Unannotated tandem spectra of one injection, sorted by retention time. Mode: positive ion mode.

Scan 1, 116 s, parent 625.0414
peaks = [(622.0292,1000),(623.0323,175),(540.0064,101)]

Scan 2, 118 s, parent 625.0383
peaks = [(622.0289,1000),(623.0316,169),(540.0054,101),(477.9890,42)]

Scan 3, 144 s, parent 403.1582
peaks = [(403.1582,1000),(110.0719,105),(163.0745,39)]

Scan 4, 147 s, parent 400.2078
peaks = [(251.1518,1000),(223.1575,967),(110.0696,873),(115.9619,493),(178.1334,418),(84.0814,371),(206.1277,371),(163.0703,357)]

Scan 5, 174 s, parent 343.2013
peaks = [(202.1082,1000),(145.0500,524),(123.1168,154),(243.1491,127),(146.0527,55),(203.1072,55),(331.2156,52),(81.0698,49),(99.0455,49),(228.1206,47)]

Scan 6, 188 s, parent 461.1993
peaks = [(461.1994,1000),(459.1816,365),(136.0766,31)]

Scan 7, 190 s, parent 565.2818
peaks = [(565.2833,1000),(129.1035,23)]

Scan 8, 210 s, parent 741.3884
peaks = [(741.3878,1000),(129.1001,33)]

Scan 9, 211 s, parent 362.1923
peaks = [(362.1929,1000),(133.0873,212),(177.1136,199),(202.1068,179),(252.0849,155),(251.0770,144),(150.0918,142)]

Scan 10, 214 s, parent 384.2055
peaks = [(384.2052,1000),(381.6985,276),(89.0591,239),(133.0858,165),(381.1940,135),(207.0549,107),(331.2142,93),(382.2064,86),(313.2074,77),(123.1161,75)]

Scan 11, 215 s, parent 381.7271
peaks = [(89.0602,1000),(359.1809,847),(233.0686,771),(145.0487,753),(174.0724,717),(144.0771,617),(313.2105,511),(133.0830,500),(331.2174,500)]

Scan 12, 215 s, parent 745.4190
peaks = [(745.4193,1000),(622.0345,18),(133.0871,17),(89.0593,14),(742.3714,12)]

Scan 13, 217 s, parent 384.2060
peaks = [(205.1316,1000),(183.1496,241),(178.1199,145),(156.1395,125)]

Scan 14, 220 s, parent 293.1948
peaks = [(248.1173,1000),(230.1065,981),(212.0968,380),(72.0816,310),(207.0913,144),(193.1207,137),(202.1276,131),(193.0732,129),(194.0871,104),(175.0656,103)]

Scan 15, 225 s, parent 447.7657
peaks = [(133.0853,1000),(177.1113,840),(89.0595,747),(277.0958,639),(144.0762,569),(240.1111,554),(425.2216,498),(166.0890,405),(262.1291,405),(233.0701,372)]

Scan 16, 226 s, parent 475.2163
peaks = [(472.2571,1000),(472.7590,669),(475.2150,453),(473.2642,231),(102.0916,122),(403.1944,80)]

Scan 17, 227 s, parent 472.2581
peaks = [(472.2579,1000),(469.2497,176),(469.7512,108),(89.0603,95),(133.0862,64),(144.0774,43),(447.2319,35),(277.0958,35),(470.2523,35),(177.1138,28)]

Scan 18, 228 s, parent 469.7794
peaks = [(133.0850,1000),(89.0600,885),(177.1117,828),(144.0789,418),(277.0980,373),(262.1241,285),(447.2392,279)]

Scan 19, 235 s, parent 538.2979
peaks = [(538.2982,1000),(133.0869,85),(89.0585,83),(535.7854,82),(535.2894,67),(535.2368,43)]

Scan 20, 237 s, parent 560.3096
peaks = [(560.3102,1000),(557.2985,76),(557.8044,49),(177.1118,39),(133.0851,38),(558.2947,36),(89.0596,29)]

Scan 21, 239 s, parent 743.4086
peaks = [(743.4046,1000),(740.3940,296),(740.8954,179),(133.0860,164),(129.1042,146),(741.4007,113),(622.0175,70),(481.2682,66),(177.1108,62),(569.3083,60)]

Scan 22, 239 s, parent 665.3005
peaks = [(665.2998,1000),(622.0257,199),(129.1009,64),(475.2090,35),(602.0209,34)]

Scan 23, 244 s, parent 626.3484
peaks = [(623.0317,1000),(624.0349,288),(541.0103,101),(622.0262,49)]

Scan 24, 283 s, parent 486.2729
peaks = [(486.2732,1000),(484.2547,147),(134.0580,75),(174.0756,70),(428.8549,57),(133.0852,48),(177.1114,47),(368.8889,45),(161.0688,40),(277.0958,40)]

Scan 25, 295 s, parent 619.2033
peaks = [(540.0066,1000),(477.9894,389),(558.0164,369),(393.9710,201),(475.9933,189),(455.9871,169),(415.9739,151),(413.9783,124),(351.9609,89),(331.9549,83)]

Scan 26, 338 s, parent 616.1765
peaks = [(616.1777,1000),(557.1641,296),(558.1686,97),(614.1829,53),(540.0033,36),(555.1705,24),(477.9913,17),(559.1766,17),(558.0188,15),(393.9670,14)]

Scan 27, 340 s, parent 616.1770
peaks = [(616.1772,1000),(557.1633,331),(558.1668,126),(614.1816,72),(555.1689,25),(559.1706,22)]

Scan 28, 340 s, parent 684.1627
peaks = [(656.1706,1000),(657.1734,616),(594.1717,600),(521.1397,551),(595.1725,203),(522.1478,194),(612.1846,170),(658.1671,122),(539.1494,111),(654.1658,108)]

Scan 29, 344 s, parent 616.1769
peaks = [(616.1776,1000),(557.1641,288),(558.1666,109),(614.1808,73),(555.1696,22),(559.1694,19)]

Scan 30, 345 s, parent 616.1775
peaks = [(616.1777,1000),(557.1643,341),(558.1667,127),(614.1826,68),(559.1705,22),(555.1688,21),(498.1505,14)]

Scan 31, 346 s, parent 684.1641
peaks = [(656.1699,1000),(521.1402,577),(594.1693,394),(657.1736,391),(595.1717,180),(522.1432,178),(612.1768,113),(539.1483,104),(658.1808,99),(437.1987,87)]

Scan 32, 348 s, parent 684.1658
peaks = [(656.1714,1000),(521.1418,680),(657.1716,547),(594.1679,496),(522.1443,291),(595.1768,214),(658.1750,133),(612.1868,126),(613.1872,115),(579.1415,114)]

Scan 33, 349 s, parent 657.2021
peaks = [(616.1785,1000),(617.1803,432),(557.1642,110),(614.1813,76),(618.1846,74),(558.1667,43)]

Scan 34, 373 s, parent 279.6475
peaks = [(184.0738,1000),(104.1072,439),(216.9774,302),(154.9433,257),(136.9321,219),(180.9579,217),(190.9642,216),(112.9915,185),(149.0210,180),(228.9786,172)]

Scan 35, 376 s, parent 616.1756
peaks = [(616.1770,1000),(557.1640,303),(558.1687,110),(614.1764,102),(540.0070,64),(558.0182,41),(559.1799,27),(475.9975,23),(555.1781,21),(572.1404,17)]

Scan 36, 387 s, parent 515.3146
peaks = [(459.2493,1000),(104.1075,438),(313.2754,237),(146.9825,165),(460.2516,155),(478.3271,61),(86.0974,41)]

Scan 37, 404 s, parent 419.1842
peaks = [(419.1825,1000),(321.1434,250),(146.9818,111),(221.0564,91),(359.1921,71),(341.1768,67),(285.1118,53),(203.0495,38),(283.2647,25),(377.2004,25)]

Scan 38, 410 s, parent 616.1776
peaks = [(616.1798,1000),(557.1645,257),(540.0074,179),(558.1698,139),(558.0226,94),(475.9980,92),(477.9887,69),(614.1867,66),(393.9739,59),(413.9817,58)]

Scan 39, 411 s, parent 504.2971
peaks = [(283.2638,1000),(504.2972,283),(284.2671,202),(102.0917,90),(380.3147,66)]

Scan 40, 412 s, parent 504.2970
peaks = [(283.2636,1000),(504.2971,244),(284.2666,194),(102.0924,73),(380.3129,57),(341.3053,54)]

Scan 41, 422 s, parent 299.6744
peaks = [(184.0733,1000),(104.1082,667),(216.9770,238),(228.9777,238),(172.9525,232),(190.9641,221),(125.0015,217),(154.9424,210),(131.0036,209),(149.0112,194)]

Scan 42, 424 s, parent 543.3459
peaks = [(487.2804,1000),(104.1073,356),(341.3062,177),(488.2851,167),(146.9816,157),(184.0761,59),(342.3101,54),(86.0971,43)]

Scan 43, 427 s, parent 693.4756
peaks = [(693.4766,1000),(184.0744,107)]

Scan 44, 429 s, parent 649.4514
peaks = [(649.4494,1000),(184.0738,232),(385.1879,26)]

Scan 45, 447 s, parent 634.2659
peaks = [(311.2941,1000),(634.2679,503),(510.2838,436),(312.2975,195),(368.3525,156),(204.0304,156),(511.2879,137),(142.9389,74),(369.3555,54),(184.0767,46)]

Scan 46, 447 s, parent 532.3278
peaks = [(311.2950,1000),(532.3297,383),(312.3001,247),(102.0920,156),(408.3474,95)]

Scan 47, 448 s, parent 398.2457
peaks = [(398.2467,1000),(184.0743,26),(337.2058,26),(133.9734,25),(396.2267,23),(355.2146,21),(311.3007,21),(115.9622,19)]

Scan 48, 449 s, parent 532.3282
peaks = [(311.2947,1000),(532.3276,343),(312.2985,243),(102.0910,95),(408.3456,68)]

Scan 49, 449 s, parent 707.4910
peaks = [(707.4911,1000),(184.0729,98),(311.2920,49),(504.2748,32),(646.2531,19),(628.2542,16),(312.2939,13),(522.2723,13),(185.0773,13),(642.2356,12)]

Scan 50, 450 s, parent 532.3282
peaks = [(311.2952,1000),(532.3282,332),(312.2983,231),(102.0913,118),(408.3455,74)]

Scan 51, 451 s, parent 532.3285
peaks = [(311.2956,1000),(532.3278,395),(312.2984,215),(102.0918,96),(408.3450,68)]

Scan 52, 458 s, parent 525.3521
peaks = [(525.3531,1000),(341.3073,168),(184.0747,98),(339.2245,42)]

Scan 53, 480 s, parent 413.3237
peaks = [(413.3251,1000),(311.2968,118)]

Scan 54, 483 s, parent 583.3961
peaks = [(583.3951,1000),(558.0214,17),(389.2514,14),(184.0719,13)]

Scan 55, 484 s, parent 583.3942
peaks = [(583.3938,1000),(184.0740,17),(519.2598,16),(331.2105,14),(447.2957,13),(389.2551,11),(580.3561,10),(505.3330,10)]

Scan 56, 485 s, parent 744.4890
peaks = [(184.0735,1000),(744.4969,500),(603.5391,225),(604.5329,94),(385.2701,93),(185.0742,76),(741.4872,62),(164.0095,59),(200.9521,57),(605.5617,49)]

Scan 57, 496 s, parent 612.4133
peaks = [(612.4149,1000),(184.0750,28),(255.2322,20),(505.3355,19),(557.1700,17),(106.0518,16),(283.2601,16)]

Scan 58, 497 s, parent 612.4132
peaks = [(612.4145,1000),(283.2644,29),(255.2323,21),(505.3389,14),(447.2947,14),(610.3734,12)]

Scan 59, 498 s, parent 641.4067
peaks = [(641.4085,1000),(639.3915,434),(283.2641,162),(255.2315,67),(638.3840,50),(312.2971,49),(311.2959,44),(284.2691,34),(301.2131,31)]

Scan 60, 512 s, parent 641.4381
peaks = [(641.4361,1000),(283.2644,97),(311.2978,29),(255.2335,26),(639.3877,25),(312.2982,14),(284.2689,13),(389.2559,9),(331.2064,8),(175.1334,8)]

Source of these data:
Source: Mus musculus
MS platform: impact
Preparation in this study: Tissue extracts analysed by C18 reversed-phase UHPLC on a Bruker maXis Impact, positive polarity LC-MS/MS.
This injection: material: vagina; method: C18 RP-UHPLC positive maXis Impact; treatment: Candida colonization
Tags: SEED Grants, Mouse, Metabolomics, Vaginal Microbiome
